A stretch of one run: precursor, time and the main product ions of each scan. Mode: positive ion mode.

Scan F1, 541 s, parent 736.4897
197.115: 10
233.058: 8
262.228: 10
279.227: 8
307.257: 8
309.276: 30
310.288: 15
322.052: 12
415.943: 8
525.319: 8
607.746: 10
657.963: 10
668.438: 8
691.910: 8
700.280: 10
733.572: 10
733.836: 25
736.489: 100

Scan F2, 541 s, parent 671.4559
97.099: 9
99.080: 13
137.003: 11
175.130: 13
215.144: 12
231.163: 9
233.180: 12
309.283: 23
363.294: 11
370.215: 10
464.299: 14
507.253: 10
512.666: 9
566.385: 8
668.958: 13
669.457: 23
669.520: 14
671.457: 100

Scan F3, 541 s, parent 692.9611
95.086: 26
115.074: 17
157.130: 15
190.895: 18
199.147: 16
247.828: 15
263.228: 18
279.075: 23
309.281: 27
310.281: 21
375.258: 17
411.357: 21
467.814: 15
496.835: 21
605.407: 20
689.497: 20
689.534: 26
692.956: 100

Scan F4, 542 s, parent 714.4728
99.082: 35
109.097: 18
117.092: 23
119.086: 18
137.109: 41
166.098: 18
268.701: 22
272.154: 18
283.268: 24
309.277: 55
345.196: 18
377.689: 20
407.362: 18
423.288: 21
494.571: 18
710.465: 19
712.346: 22
714.480: 100

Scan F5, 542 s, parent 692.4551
99.079: 21
117.089: 12
157.099: 14
186.132: 18
190.902: 12
196.142: 12
279.225: 13
309.285: 13
395.370: 12
399.026: 18
506.407: 17
509.258: 13
610.859: 13
689.498: 21
689.554: 16
690.431: 17
690.510: 14
692.457: 100

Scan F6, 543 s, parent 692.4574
80.058: 16
190.902: 16
193.131: 12
233.176: 13
279.183: 22
293.185: 13
305.253: 16
307.265: 21
309.281: 14
310.283: 13
474.795: 15
563.403: 16
676.670: 22
688.728: 14
689.416: 16
689.524: 14
690.506: 20
692.455: 100

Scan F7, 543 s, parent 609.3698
97.093: 11
117.091: 16
139.115: 10
157.120: 17
161.144: 16
175.130: 11
183.064: 11
233.176: 10
251.163: 10
262.191: 10
265.138: 12
329.229: 22
330.232: 11
366.178: 11
373.270: 12
606.409: 14
607.434: 11
609.371: 100

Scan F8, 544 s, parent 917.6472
175.131: 21
224.176: 15
233.177: 14
255.232: 15
309.278: 14
321.932: 17
544.973: 12
645.087: 13
677.954: 15
789.991: 17
833.045: 12
861.248: 14
862.555: 12
866.344: 14
913.577: 17
915.096: 15
915.574: 26
917.656: 100

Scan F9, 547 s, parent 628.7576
108.084: 8
173.077: 12
190.913: 9
203.147: 8
207.101: 9
225.064: 7
271.121: 9
284.198: 8
289.099: 8
332.044: 9
437.274: 8
458.309: 9
568.889: 8
625.041: 9
625.326: 10
625.926: 11
626.417: 19
628.766: 100

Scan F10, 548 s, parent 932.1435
223.099: 6
234.958: 6
291.245: 6
350.219: 6
371.242: 9
411.389: 8
567.405: 7
643.339: 8
818.237: 7
849.142: 6
851.564: 6
928.591: 6
928.661: 10
929.612: 16
929.662: 15
930.171: 10
930.635: 21
932.141: 100

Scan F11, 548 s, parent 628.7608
99.071: 17
117.089: 13
157.122: 14
166.131: 15
175.136: 18
190.909: 27
195.151: 14
233.178: 17
271.826: 15
273.697: 14
293.235: 14
319.175: 18
625.011: 17
625.052: 31
625.289: 15
625.954: 14
626.422: 19
628.754: 100

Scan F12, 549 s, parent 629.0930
85.037: 6
99.077: 12
159.120: 9
217.039: 6
217.108: 7
233.175: 5
273.165: 7
289.155: 7
290.847: 6
389.248: 6
501.383: 6
621.782: 5
623.685: 5
625.466: 8
625.938: 6
626.352: 8
627.413: 8
629.089: 100
